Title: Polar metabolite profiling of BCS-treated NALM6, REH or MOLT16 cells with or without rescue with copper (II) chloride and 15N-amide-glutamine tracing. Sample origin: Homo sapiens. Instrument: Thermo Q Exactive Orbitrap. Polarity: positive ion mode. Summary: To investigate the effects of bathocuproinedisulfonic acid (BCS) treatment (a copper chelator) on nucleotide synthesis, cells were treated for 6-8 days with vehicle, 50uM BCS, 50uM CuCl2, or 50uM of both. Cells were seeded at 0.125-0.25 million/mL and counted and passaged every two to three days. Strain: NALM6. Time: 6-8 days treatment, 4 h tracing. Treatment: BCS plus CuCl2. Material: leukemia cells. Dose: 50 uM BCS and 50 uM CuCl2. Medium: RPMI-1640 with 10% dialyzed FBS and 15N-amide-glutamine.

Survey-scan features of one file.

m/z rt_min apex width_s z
156.072 6.25 1.6e7 25 -
158.068 6.25 7.4e5 25 -
138.049 6.28 5.1e6 25 -
155.069 6.28 6.9e5 25 -
192.050 6.30 1.3e6 35 -
124.087 6.38 6.4e6 9 1
112.087 6.38 7.1e5 6 -
337.030 6.40 3.0e6 69 -
98.071 6.42 7.1e5 10 -
102.055 6.50 9.7e5 56 1
418.960 6.62 4.7e6 65 1
816.928 6.70 8.3e5 98 1
434.934 6.74 8.2e5 50 1
814.930 6.77 3.5e6 79 1
124.100 6.87 8.8e5 6 -
118.086 7.02 3.5e6 10 1
124.100 7.02 3.2e6 9 -
120.066 7.02 2.3e6 10 1
158.154 7.02 1.8e6 15 1
77.091 7.04 8.2e5 24 -
117.074 7.07 9.8e5 6 -
100.112 7.07 8.3e5 119 -
124.087 7.12 1.6e6 6 -
98.071 7.12 9.0e5 6 -
165.051 7.19 1.1e6 27 1
117.068 7.27 7.7e5 16 1
116.071 7.29 8.4e7 22 1
122.084 7.29 1.1e7 21 -
192.050 7.29 1.1e6 12 1
282.082 7.29 7.5e5 12 1
70.065 7.31 2.1e6 21 1
202.071 7.31 8.4e5 16 1
306.080 7.34 8.7e5 13 1
116.066 7.34 6.7e5 19 -
117.068 7.39 7.2e5 13 -
378.138 7.44 4.6e6 15 1
174.085 7.44 9.1e5 4 -
124.087 7.46 1.4e6 9 -
98.071 7.46 1.1e6 10 -
85.076 7.46 1.0e6 6 -
247.092 7.46 9.7e5 16 1
122.096 7.51 6.6e5 151 -
101.071 7.54 1.7e6 6 -
112.087 7.54 1.5e6 6 -
97.076 7.54 1.3e6 6 -
111.092 7.54 1.1e6 6 -
140.082 7.54 8.1e5 6 -
137.082 7.54 7.0e5 6 -
136.087 7.54 6.9e5 6 -
73.076 7.54 6.8e5 6 -
263.075 7.56 3.4e7 24 1
192.109 7.56 1.5e7 16 -
245.065 7.56 1.1e7 22 1
182.081 7.56 1.1e7 15 1
145.100 7.56 4.4e6 15 -
136.076 7.56 3.7e6 15 1
174.085 7.56 3.7e6 15 -
165.055 7.56 2.9e6 15 1
454.176 7.56 1.8e6 13 1
130.068 7.56 1.6e6 13 -
115.039 7.56 1.3e6 24 1
444.149 7.56 1.3e6 13 1
123.044 7.56 1.1e6 15 1
285.057 7.59 3.6e6 25 1
191.105 7.59 1.1e6 13 -
127.076 7.59 8.8e5 15 -
156.074 7.59 7.4e5 13 -
227.055 7.59 6.9e5 22 1
85.076 7.66 2.8e6 4 -
98.071 7.66 1.6e6 4 -
292.102 7.68 7.9e5 37 1
162.113 7.76 4.1e6 13 1
124.087 7.76 3.2e6 6 -
112.087 7.76 1.3e6 6 -
122.081 7.76 1.2e6 18 1
140.082 7.76 1.2e6 6 -
137.082 7.76 1.1e6 6 -
136.087 7.76 9.7e5 6 -
111.092 7.76 9.1e5 6 -
122.071 7.76 8.9e5 6 -
151.098 7.76 8.8e5 6 -
154.098 7.76 8.5e5 7 -
164.056 7.76 7.5e5 67 -
163.098 7.76 6.9e5 7 -
250.091 7.76 6.6e5 46 1
225.072 7.86 8.3e5 67 -
278.086 7.88 1.1e6 24 -
208.045 7.91 2.6e6 68 1
124.087 7.91 1.3e6 7 -
307.065 7.93 1.0e6 28 1
230.027 7.96 6.7e6 33 1
162.076 8.06 7.3e5 39 1
166.053 8.13 6.0e6 15 1
124.087 8.18 2.0e6 7 -
85.076 8.18 1.0e6 6 -
98.071 8.18 9.8e5 6 -
225.048 8.21 1.1e6 10 1
203.067 8.23 3.1e7 13 1
185.056 8.23 1.3e7 12 1
167.045 8.23 5.7e6 12 1
137.035 8.23 4.8e6 12 1
155.045 8.23 1.5e6 12 1
178.071 8.28 6.6e6 13 1
235.092 8.28 1.2e6 12 1
247.057 8.31 2.0e6 12 1
323.011 8.33 4.3e6 15 1
319.004 8.33 1.4e6 13 1
326.087 8.33 6.9e5 13 1
298.092 8.35 1.2e6 10 1
124.087 8.38 1.3e6 6 -
303.048 8.38 8.5e5 12 1
202.035 8.50 4.6e6 13 1
124.087 8.50 1.0e6 6 -
214.032 8.50 7.4e5 16 -
85.076 8.53 7.7e5 9 -
232.042 8.58 2.2e6 16 1
148.061 8.58 1.4e6 27 1
469.038 8.58 7.6e5 10 1
192.051 8.60 3.1e6 30 1
166.071 8.60 7.0e5 46 -
190.035 8.63 2.0e6 65 1
147.029 8.63 1.3e6 16 1
210.061 8.63 7.0e5 13 -
212.095 8.65 6.1e6 28 1
711.065 8.65 3.3e6 10 1
174.040 8.65 3.2e6 15 1
715.060 8.65 2.8e6 10 1
709.068 8.65 1.6e6 10 1
338.049 8.65 1.3e6 12 -
340.045 8.65 1.3e6 10 -
366.131 8.65 1.2e6 9 1
194.066 8.65 1.1e6 15 -
719.054 8.65 8.7e5 9 -
336.052 8.65 8.0e5 10 -
446.052 8.65 7.2e5 9 -
209.077 8.65 6.6e5 27 -
120.066 8.68 1.6e7 10 1
125.076 8.68 5.1e6 10 -
102.055 8.68 2.9e6 12 1
74.060 8.68 1.4e6 10 -
132.066 8.70 7.5e7 16 1
412.116 8.70 2.2e6 7 1
124.087 8.70 1.1e6 6 -
90.055 8.70 7.1e5 6 -
86.060 8.73 1.8e6 15 -
104.107 8.75 8.5e5 6 -
125.000 8.78 8.9e5 9 -
258.109 8.82 2.7e8 13 1
132.076 8.82 1.3e8 15 1
441.161 8.82 1.3e7 12 1
133.080 8.82 6.2e6 15 1
184.073 8.82 1.7e6 16 1
133.074 8.82 1.4e6 15 -
362.082 8.82 8.1e5 21 1
259.107 8.82 7.3e5 13 -
284.105 8.82 7.0e5 15 -
90.055 8.85 5.9e6 7 1
280.091 8.85 4.3e6 13 1
130.063 8.85 7.4e5 7 -
258.120 8.87 6.6e5 18 -
94.062 8.90 1.3e6 16 -
130.063 8.95 6.7e5 10 -
104.107 9.02 7.3e6 9 1
148.061 9.02 1.6e6 9 -
355.066 9.02 8.9e5 28 -
131.053 9.02 8.0e5 4 -
170.058 9.05 1.1e7 13 1
118.086 9.05 1.5e6 15 -
348.069 9.05 1.2e6 13 1
147.077 9.07 1.8e6 6 -
146.093 9.07 1.5e6 13 1
74.096 9.07 1.3e6 126 -
132.050 9.07 6.9e5 6 -
664.114 9.12 7.6e6 15 1
84.044 9.12 6.1e6 6 -
130.057 9.12 8.3e5 9 -
124.087 9.14 3.0e6 6 -
123.055 9.14 1.2e6 19 1
110.027 9.14 1.1e6 18 -
147.077 9.17 7.2e6 7 1
102.068 9.17 3.3e6 7 1
148.078 9.17 1.3e6 15 -
130.054 9.19 1.4e6 12 -
251.036 9.19 8.9e5 10 -
148.073 9.22 2.8e8 15 1
126.022 9.22 2.0e7 13 1
149.077 9.22 1.7e7 15 1
130.050 9.24 2.6e8 13 1
131.047 9.24 6.2e7 15 1
131.053 9.24 1.4e7 13 1
84.044 9.24 1.3e7 15 1
171.076 9.24 9.1e6 15 1
486.071 9.24 6.6e5 12 1
148.069 9.27 1.6e6 9 -
148.068 9.27 1.5e6 13 -
95.013 9.32 8.8e5 18 -
98.071 9.34 2.3e6 6 -
85.076 9.34 2.2e6 7 -
177.039 9.39 1.1e7 19 1
129.018 9.39 1.7e6 19 -
